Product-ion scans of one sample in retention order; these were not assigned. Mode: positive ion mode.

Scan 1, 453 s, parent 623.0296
623.0341 84
558.0185 42
541.0068 9
540.0065 100
539.9184 9
477.9883 41
475.9961 26
457.9818 7
455.9878 29
415.9748 13
413.9769 21
395.9684 6
393.9683 22
351.9585 14
331.9459 14
329.9562 6
289.9398 11
269.9403 7

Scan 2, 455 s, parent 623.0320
623.0301 100
558.0190 35
557.9302 8
541.0129 15
539.9992 99
478.9962 7
477.9892 42
476.9971 8
475.9969 23
455.9884 22
415.9709 23
413.9710 14
393.9737 26
353.9674 9
351.9589 12
331.9569 12
291.9395 8
289.9423 14

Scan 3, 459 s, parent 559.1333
559.1305 100
373.0940 5
226.0477 9
184.0603 5
158.9592 10

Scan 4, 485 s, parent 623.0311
623.0332 80
558.0134 27
541.0160 15
540.9818 10
540.0076 100
477.9886 48
475.9976 19
455.9878 16
416.9635 9
415.9709 21
413.9783 22
393.9605 12
371.9788 8
351.9549 12
331.9525 20
292.9231 9
289.9496 9
287.9483 7

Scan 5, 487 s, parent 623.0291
623.0338 92
558.0145 31
540.0101 100
478.9911 5
477.9864 47
475.9939 30
455.9847 16
416.9547 8
415.9724 21
413.9726 16
393.9711 27
373.9672 8
351.9570 8
331.9455 16
311.9471 8
289.9455 9
274.9382 6
125.9920 6

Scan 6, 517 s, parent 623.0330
623.0349 100
558.0050 28
541.0105 16
540.0098 96
477.9979 40
475.9973 34
457.9807 15
455.9883 24
415.9667 16
413.9732 23
395.9671 15
393.9644 34
331.9533 26
329.9529 12
289.9417 10
226.9480 14
216.9189 11
200.9529 17

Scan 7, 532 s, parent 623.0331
623.0345 100
558.0116 30
541.0078 10
539.9992 76
477.9931 38
475.9996 13
455.9865 40
415.9672 20
413.9711 9
395.9662 9
393.9773 24
351.9547 10
331.9482 9
329.9537 14
226.9515 40
216.9219 17
200.9592 13
158.9627 16

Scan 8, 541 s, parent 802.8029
430.9085 9
394.8737 8
362.9219 11
338.9748 5
336.9147 10
326.9049 9
326.8729 5
270.9804 7
227.9578 6
226.9534 100
226.9077 7
216.9191 16
200.9534 37
200.9202 6
184.0733 5
158.9648 11
158.9474 7
135.0048 14

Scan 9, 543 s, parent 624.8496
623.0317 18
622.9551 3
622.0268 100
558.0133 7
541.0119 3
540.0062 14
477.9944 8
475.9908 4
415.9626 5
413.9832 4
393.9672 4
265.9450 3
226.9558 18
218.9186 6
216.9236 11
200.9527 10
158.9628 17

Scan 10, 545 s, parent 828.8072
556.8848 9
488.8703 7
420.8979 6
420.8625 7
362.9219 10
352.8931 12
336.9382 9
310.9114 6
286.9908 6
243.9437 7
226.9527 100
226.8997 6
218.9172 16
216.9223 46
200.9500 21
200.9109 6
158.9667 25
135.0034 8

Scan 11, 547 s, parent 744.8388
474.9711 7
472.9045 6
404.9221 8
378.9163 5
337.9399 4
336.9268 23
270.9516 6
242.9436 5
226.9547 25
216.9341 7
201.9539 9
200.9549 100
200.9040 5
190.9205 4
184.0764 8
174.9612 4
158.9666 14
135.0078 4

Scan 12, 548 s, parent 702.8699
446.9073 5
432.8822 4
431.8224 4
430.9180 9
362.9264 10
358.8770 4
294.9511 8
294.8666 4
236.9286 4
227.9529 8
226.9544 100
226.8915 14
216.9250 7
200.9522 10
184.0770 16
158.9664 31
135.0094 6

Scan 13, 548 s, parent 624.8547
623.0311 24
622.0331 100
558.0150 7
539.9980 15
539.9244 4
478.9739 3
477.9707 7
475.9943 4
456.0089 4
455.9752 6
393.9633 6
351.9518 4
284.8120 3
226.9560 17
218.9155 4
216.9240 18
200.9536 10
158.9661 13

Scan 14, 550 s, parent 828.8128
488.8845 7
488.8019 7
488.6820 7
430.9172 8
421.8922 7
420.8806 16
404.9128 7
362.9184 12
352.8938 28
336.9197 12
294.9167 10
244.9847 7
226.9509 100
218.9143 12
216.9217 33
200.9459 24
200.9033 11
158.9694 11

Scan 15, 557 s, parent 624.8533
623.0327 20
622.0305 100
621.9001 6
558.0121 5
540.0013 10
477.9904 8
476.0032 3
475.9708 3
455.9941 5
413.9861 4
393.9698 3
331.9571 4
274.9213 3
226.9505 23
218.9213 7
216.9227 19
200.9501 11
158.9637 9

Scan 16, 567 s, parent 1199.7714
1199.7769 100
1197.7798 8
624.8412 6
566.8691 5
520.8255 6
472.9155 4
447.9050 5
437.1823 5
430.9110 7
404.9081 4
362.9275 8
352.9058 5
294.9374 9
270.9588 4
226.9505 49
216.9267 5
200.9507 4
158.9682 15

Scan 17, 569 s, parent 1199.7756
1199.7832 100
792.8003 2
684.7713 2
640.8348 3
592.8254 2
588.8195 2
556.8752 2
556.8355 3
515.8837 2
472.8965 3
456.8463 2
430.9128 4
362.9035 4
352.9013 4
270.9767 4
226.9520 19
216.9253 3
135.0068 5

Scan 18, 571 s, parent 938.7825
828.8306 8
540.8926 8
472.9146 14
462.8757 11
452.8398 7
430.9053 9
420.8755 10
404.9039 10
394.8753 14
362.9288 29
352.8970 7
344.8429 7
336.9274 10
294.9369 14
226.9534 100
216.9292 10
200.9541 43
158.9602 21

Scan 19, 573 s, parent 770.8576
767.1542 4
430.9156 8
362.9250 20
294.9373 4
226.9528 100
216.9188 3
200.9564 5
158.9651 11

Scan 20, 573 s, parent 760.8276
690.6403 7
556.8663 6
420.8833 7
362.9209 11
354.9825 5
354.8872 15
352.8910 19
336.9177 5
294.9442 5
284.9067 7
226.9530 100
218.9232 17
218.8810 5
216.9222 62
200.9544 19
184.0711 6
158.9645 26
135.0072 5

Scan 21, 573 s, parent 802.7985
506.8511 4
472.9122 5
472.8461 5
394.8613 7
362.9213 19
352.8969 4
336.9259 6
326.8955 9
324.8981 8
294.9309 11
270.9676 5
226.9523 100
226.9038 7
218.9104 6
216.9238 11
200.9553 24
158.9634 17
134.9973 5

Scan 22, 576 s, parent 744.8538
472.9085 7
430.9251 5
404.9089 10
388.8401 5
336.9282 27
336.8209 6
276.8852 6
270.9801 16
258.9099 5
242.9867 5
242.9407 5
226.9540 39
218.9184 9
216.9193 9
201.9606 9
200.9537 100
158.9727 16
135.0082 9

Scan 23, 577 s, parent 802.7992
464.9107 11
394.8590 10
362.9268 16
352.8921 6
336.9215 16
326.9031 10
294.9427 9
270.9737 12
268.9670 8
260.9597 8
260.9241 7
259.9094 6
243.9426 9
227.9552 10
226.9552 100
216.9282 16
200.9537 38
158.9689 22

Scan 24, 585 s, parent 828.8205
691.6331 5
488.8828 7
430.9068 10
420.8882 15
362.9307 14
354.8988 11
352.8896 14
336.9197 6
294.9196 5
284.9079 6
270.9887 7
227.9515 7
226.9533 100
218.9198 25
216.9221 67
200.9553 12
162.0543 7
158.9678 25

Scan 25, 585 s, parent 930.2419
930.2403 35
474.8924 6
472.8983 7
456.8182 6
430.9112 10
422.8924 7
420.8914 10
362.9256 19
352.8944 15
328.0370 5
294.9363 9
270.9882 9
226.9508 100
226.8937 6
218.9280 7
216.9211 9
200.9514 18
158.9542 15

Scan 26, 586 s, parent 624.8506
623.0333 17
622.0310 100
621.6484 4
558.0275 9
541.0021 4
540.0074 16
477.9839 5
415.9633 4
353.9195 5
340.3639 7
311.3020 7
294.9409 5
267.9430 6
226.9526 62
218.9252 9
216.9229 29
200.9531 8
158.9635 15

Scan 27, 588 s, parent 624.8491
623.0306 21
622.0298 100
621.8999 6
540.0071 23
477.9471 4
475.9896 7
455.9978 7
393.9674 10
340.3682 5
340.3276 4
329.9577 4
311.2940 7
226.9518 34
218.9154 10
217.9167 5
216.9214 34
200.9532 10
158.9639 25

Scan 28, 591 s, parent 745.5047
686.4367 7
685.4297 7
472.9153 8
472.8881 5
430.8947 8
404.9180 6
337.9315 7
336.9266 22
271.9864 7
270.9801 28
268.9378 10
226.9536 19
218.9249 8
216.9041 6
205.0333 5
200.9547 100
158.9661 13
135.0051 15

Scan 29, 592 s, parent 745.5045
685.4353 7
405.9290 4
404.9109 9
362.9237 8
352.9231 4
336.9250 40
270.9774 16
269.9946 4
268.9409 8
236.9338 4
226.9509 43
216.9209 22
200.9508 100
177.0804 4
158.9632 14
135.0065 7
134.9676 4
107.9688 5

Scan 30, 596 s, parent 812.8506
685.4070 8
472.8944 11
412.8416 8
406.9449 10
404.9077 15
378.9109 9
362.9333 8
336.9229 33
270.9792 37
269.9695 8
226.9503 42
216.9255 25
200.9561 100
184.0735 36
158.9651 29
153.1366 7
135.0046 23
132.0023 7

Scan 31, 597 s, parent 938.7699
530.8694 7
472.8985 11
464.9128 8
464.8834 9
430.9138 10
420.8882 7
406.9506 9
398.9289 8
394.8736 7
393.8855 7
362.9105 24
336.9084 17
326.8996 9
270.9693 14
226.9522 100
216.9246 10
200.9533 21
158.9591 13

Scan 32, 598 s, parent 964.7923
558.8641 8
498.9008 10
488.8814 13
488.8444 9
430.9074 21
422.8775 11
421.8818 9
420.8914 22
420.8671 17
362.9243 39
354.8730 8
352.9022 39
298.0104 12
294.9377 17
226.9545 100
216.9275 28
200.9531 13
158.9668 29

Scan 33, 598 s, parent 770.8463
430.9052 7
362.9287 11
294.9396 6
226.9526 100
200.9508 7
158.9664 16

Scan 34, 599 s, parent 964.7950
624.8523 10
556.8585 15
490.8594 10
488.8818 9
430.9161 16
422.8833 11
420.8835 39
420.8404 11
362.9206 20
354.9041 10
352.9009 23
336.9241 15
294.9391 14
270.9549 11
226.9523 100
216.9245 32
200.9551 28
158.9647 36

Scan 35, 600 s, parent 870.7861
566.8996 8
430.9111 10
430.8819 7
404.8919 6
394.8814 11
392.8740 5
363.9334 11
362.9214 24
336.9212 17
328.9369 8
326.8925 7
299.0330 5
270.9815 15
226.9522 100
216.9244 12
200.9531 32
175.9628 5
158.9632 18

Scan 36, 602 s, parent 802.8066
566.8821 5
530.8696 5
430.9315 9
394.8933 5
362.9260 19
336.9162 8
294.9420 11
270.9857 10
260.9530 6
227.9639 5
226.9513 100
226.9012 10
216.9234 7
202.9883 6
200.9544 19
190.9408 5
158.9691 15
135.0034 7

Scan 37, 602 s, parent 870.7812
804.5107 7
530.8702 5
464.9192 5
464.8638 5
430.9215 12
404.9233 6
396.8810 7
362.9278 14
352.9121 11
336.9212 5
294.9405 13
270.9880 8
270.9742 6
262.9225 5
226.9545 100
200.9543 15
176.0648 5
158.9634 20

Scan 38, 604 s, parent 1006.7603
566.8793 7
530.8664 6
498.8961 13
472.8806 6
462.8741 7
430.9227 18
404.9063 6
394.8735 9
362.9178 23
336.9289 9
336.8770 6
328.8920 7
294.9330 9
227.9572 9
226.9512 100
216.9289 10
200.9529 12
158.9633 24

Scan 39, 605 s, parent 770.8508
430.9135 7
362.9242 14
294.9342 8
227.9541 4
226.9526 100
158.9656 20

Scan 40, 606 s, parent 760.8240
690.6042 5
488.8599 7
421.9024 6
420.8787 6
362.9231 10
354.8984 12
352.8989 7
294.9243 14
286.9836 6
227.9554 5
226.9527 100
226.8985 9
218.9235 28
216.9248 37
200.9563 19
184.0767 9
158.9677 17
158.9550 14

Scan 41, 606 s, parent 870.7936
868.7017 5
804.4653 9
464.9165 6
430.9080 24
404.9126 7
396.8909 6
394.8391 6
362.9173 34
336.9298 14
336.8984 7
326.9024 6
294.9337 14
270.9690 9
226.9506 100
216.9230 7
200.9555 33
158.9648 36
135.0025 5

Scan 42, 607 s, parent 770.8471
430.9148 3
362.9261 10
294.9409 10
227.9566 3
226.9516 100
216.9284 4
200.9523 8
158.9635 13

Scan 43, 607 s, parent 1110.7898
770.8610 14
702.8850 9
702.8312 8
634.8841 12
634.8558 9
566.9013 21
499.8999 8
498.8956 26
430.9125 38
362.9187 34
342.8657 9
336.9297 9
294.9355 26
243.9496 9
226.9513 100
200.9523 19
158.9663 21
158.9439 10

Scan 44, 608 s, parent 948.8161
540.8865 16
474.9439 13
472.8979 30
472.8504 9
430.9114 9
420.8770 10
404.9176 25
404.7969 8
378.9113 8
362.9290 18
336.9291 42
294.9311 12
270.9756 22
226.9515 100
218.9150 9
200.9544 38
158.9615 22
134.9944 9

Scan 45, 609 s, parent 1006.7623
566.8956 11
532.8108 7
462.8648 12
447.8983 7
430.9081 37
420.8827 10
394.8926 17
362.9243 31
362.8728 7
352.9006 8
336.9380 9
294.9372 7
270.9865 19
226.9519 100
216.9245 12
200.9465 9
158.9695 12
135.0088 16

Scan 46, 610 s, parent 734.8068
502.8862 5
430.9221 6
394.8897 6
362.9128 9
336.9258 5
326.9003 7
294.9398 13
270.9800 6
260.9018 4
255.9640 4
227.9535 6
226.9511 100
218.9271 6
216.9223 9
200.9552 21
184.0729 7
158.9648 24
135.0074 9

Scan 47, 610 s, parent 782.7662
782.7684 100
582.8900 7
501.5159 12
388.8530 7
362.9290 7
352.8971 7
340.0151 8
336.9270 14
310.9160 9
227.9566 7
226.9512 34
216.9178 8
200.9525 9
198.9528 7
172.0435 6
158.9644 16
146.9778 6
134.0253 6

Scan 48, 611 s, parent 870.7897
488.8670 7
472.9089 6
430.9095 17
420.8864 5
404.9008 9
396.8639 4
394.8572 5
362.9232 16
336.9180 6
294.9296 5
270.9789 11
256.9572 4
228.9559 4
226.9517 100
216.9219 6
200.9519 18
174.9584 5
158.9637 28

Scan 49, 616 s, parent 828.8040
488.8733 5
430.9025 8
422.8853 8
422.8595 9
420.8883 13
362.9297 8
362.9024 10
354.8933 8
352.8952 20
336.9265 6
227.9484 5
226.9532 100
218.9223 17
216.9190 30
200.9486 10
176.0689 6
158.9703 12
135.0023 6

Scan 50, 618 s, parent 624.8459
623.0410 25
622.0217 100
621.9499 19
558.0246 10
540.9871 8
540.0081 23
539.9750 9
477.9833 9
475.9793 7
395.9623 7
340.3512 7
311.2910 8
226.9527 67
226.9003 9
218.9200 16
216.9221 39
200.9534 13
158.9645 34

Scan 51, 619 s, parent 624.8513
623.0226 15
622.9683 5
622.0270 100
621.9332 8
621.8956 7
558.0228 6
540.0003 14
477.9763 6
475.9974 6
420.8693 5
415.9819 7
393.9780 5
311.2916 6
226.9531 67
218.9160 14
216.9240 48
200.9489 16
158.9662 29

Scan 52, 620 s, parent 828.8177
489.9224 7
430.9031 10
422.8760 8
420.8832 15
362.9223 15
352.8925 20
336.9259 10
298.0395 7
294.9349 9
286.9668 7
284.9057 7
226.9512 100
218.9229 19
216.9245 51
200.9542 25
176.0692 7
162.0510 7
158.9594 21

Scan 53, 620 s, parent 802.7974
566.8802 5
430.9122 13
396.8953 4
362.9261 25
352.8987 8
311.1040 4
294.9326 9
270.9724 12
256.9597 5
243.9364 4
228.9639 6
227.9589 4
226.9521 100
216.9157 9
200.9505 28
176.0617 4
158.9687 24
158.9470 7

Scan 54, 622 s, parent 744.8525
540.8859 4
472.9105 4
404.9163 12
336.9255 27
311.0068 4
270.9729 30
266.8460 5
242.9393 3
227.9244 4
226.9484 15
216.9253 6
200.9534 100
158.9640 13
135.0058 17
132.9895 4

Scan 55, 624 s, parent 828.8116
488.8785 7
430.9243 7
420.8849 17
420.8506 7
362.9311 15
362.8872 8
352.8892 16
336.9287 6
294.9254 8
284.9252 6
270.9824 6
227.9534 7
226.9517 100
218.9240 8
216.9242 40
216.8796 6
200.9499 20
158.9638 20

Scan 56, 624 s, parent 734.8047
691.4557 4
505.8510 4
498.8949 4
392.8934 4
378.8993 3
362.9283 4
355.0029 3
352.8886 4
294.9280 9
270.9757 4
258.9074 4
256.9709 6
226.9516 100
216.9226 6
200.9526 18
184.0679 6
158.9649 24
135.0051 8

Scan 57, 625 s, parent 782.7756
782.7738 100
588.8174 3
514.8937 3
514.8545 3
500.5250 12
378.9676 3
378.9090 3
362.9341 3
315.0496 3
311.0089 3
310.9402 5
294.9403 4
270.9771 3
226.9522 33
218.9177 4
200.9545 7
159.9667 3
158.9600 3

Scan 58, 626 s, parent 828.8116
690.6019 5
488.8806 6
430.9148 6
422.8689 8
420.8814 14
420.8408 5
362.9243 13
352.8989 32
336.9135 9
294.9444 6
294.9201 4
270.9800 12
227.9621 6
226.9514 100
218.9166 11
216.9238 39
200.9520 14
158.9656 17

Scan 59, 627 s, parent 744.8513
678.6068 12
678.5625 3
472.8942 4
468.2592 3
404.9059 7
336.9208 21
336.8760 3
271.9747 5
270.9790 15
270.9445 4
268.9239 7
226.9516 26
201.9558 4
200.9536 100
200.9208 6
158.9687 13
135.0032 11
134.9877 3

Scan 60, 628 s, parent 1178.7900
838.8484 9
770.8509 11
770.8177 8
704.8823 7
702.8622 7
634.8561 14
566.8837 40
556.8362 7
498.9017 43
430.9123 48
420.8924 6
362.9284 42
352.8973 9
294.9384 8
227.9565 7
226.9514 100
216.9292 7
158.9676 21

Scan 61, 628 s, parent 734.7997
488.8724 5
430.9145 10
404.9059 4
394.8886 5
362.9268 16
294.9241 6
270.9584 9
260.9207 4
244.9617 5
227.9550 12
226.9509 100
200.9520 24
190.9341 6
184.0743 9
176.0680 5
158.9635 33
135.0072 8
132.9887 5

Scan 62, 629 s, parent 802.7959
463.9993 4
462.8522 5
430.9151 4
404.9174 5
362.9242 14
336.9288 6
326.8936 8
294.9537 7
270.9782 11
270.9562 8
268.9326 4
256.9601 5
243.9316 4
226.9534 100
200.9518 19
176.0418 4
158.9646 15
135.0024 6

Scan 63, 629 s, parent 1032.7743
624.8409 13
558.8381 13
556.8372 10
498.8840 7
488.8749 16
430.8940 14
422.8925 10
420.8788 34
362.9286 29
352.8965 14
336.9309 9
312.0221 8
294.9327 17
226.9484 100
226.9130 11
216.9207 10
200.9562 14
158.9646 14

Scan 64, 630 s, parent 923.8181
921.7144 20
517.9506 8
514.8861 11
472.8999 8
448.9510 11
447.9102 12
447.8853 10
430.9135 10
362.9314 14
312.0411 16
310.9244 8
294.9327 13
244.9831 13
243.9299 9
226.9496 100
216.9245 10
200.9449 14
158.9624 24

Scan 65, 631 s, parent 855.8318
540.8790 8
498.8786 10
447.8932 14
446.8890 10
430.9182 10
378.9158 14
362.9185 21
312.0456 8
311.9300 10
310.9330 12
270.9804 9
244.9759 9
243.9438 14
226.9494 100
226.9096 9
216.9220 8
200.9504 27
158.9654 29

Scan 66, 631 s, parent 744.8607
679.6079 5
678.5925 8
472.8956 4
404.9095 12
362.9263 4
336.9947 4
336.9256 29
270.9774 22
268.9357 4
255.9842 4
227.9542 4
226.9486 31
201.9568 5
201.0130 4
200.9545 100
200.9063 7
158.9659 12
135.0023 12

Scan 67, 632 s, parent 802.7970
464.8780 4
430.9110 7
396.8791 4
362.9198 14
362.8859 4
336.9240 4
326.8897 4
310.9990 4
301.2141 4
294.9395 10
270.9765 13
226.9512 100
226.8829 4
216.9281 8
200.9577 16
158.9661 24
135.0026 6
107.9596 4

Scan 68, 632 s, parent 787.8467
785.7583 10
784.7935 24
783.7695 21
380.9367 11
379.9157 11
378.9062 12
362.9119 12
312.0432 10
294.9464 10
270.9727 8
244.9627 12
243.9428 18
226.9534 100
216.9257 13
200.9506 12
184.0782 10
176.0683 15
158.9646 16

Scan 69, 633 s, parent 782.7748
782.7783 100
780.7441 3
501.5238 4
500.5232 15
500.4210 3
336.9403 4
326.9435 3
310.9243 3
294.9363 3
270.9788 4
242.9375 3
226.9492 22
218.9249 4
216.9287 10
200.9521 4
200.9177 5
184.0633 3
158.9554 6

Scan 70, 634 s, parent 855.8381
430.9071 11
421.8927 6
362.9261 8
314.0329 6
312.0380 7
311.9269 7
294.9338 10
270.9693 9
244.9767 15
243.9471 18
228.9651 6
227.9523 8
226.9533 100
218.9189 6
216.9231 12
200.9559 18
158.9643 18
135.0080 7

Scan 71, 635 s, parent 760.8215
646.8401 5
492.0296 5
488.8705 5
447.9033 5
430.8948 8
420.8784 14
362.9264 16
354.8987 7
352.8966 24
298.9838 5
294.9303 13
226.9517 100
218.9259 12
216.9243 44
216.8943 5
200.9531 26
158.9641 27
135.0015 6

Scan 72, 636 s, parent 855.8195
854.2098 10
447.9218 10
447.8934 14
430.9144 11
378.9178 12
362.9297 34
336.9156 13
312.0339 10
311.9267 10
311.0134 7
310.9257 14
294.9296 10
270.9872 8
244.9880 8
226.9510 100
200.9574 11
158.9634 14
135.0008 9

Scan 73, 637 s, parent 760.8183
490.7911 6
420.8814 21
362.9237 14
352.8984 23
336.9168 7
312.0403 6
294.9441 12
286.9046 7
286.0366 7
284.9112 8
270.9645 14
227.9526 10
226.9479 100
218.9233 20
216.9207 42
200.9499 21
184.0759 7
158.9621 17

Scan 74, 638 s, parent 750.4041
712.3844 20
712.3283 8
711.3848 50
711.2679 5
710.3829 38
710.2552 4
709.3814 100
352.8992 3
226.9537 12
216.9269 5
200.9521 5
158.9669 5
135.0003 5

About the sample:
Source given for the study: animalia
MS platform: maXis
Preparation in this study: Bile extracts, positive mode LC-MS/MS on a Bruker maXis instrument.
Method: positive mode LC-MS/MS, maXis
Material: bile
Dataset: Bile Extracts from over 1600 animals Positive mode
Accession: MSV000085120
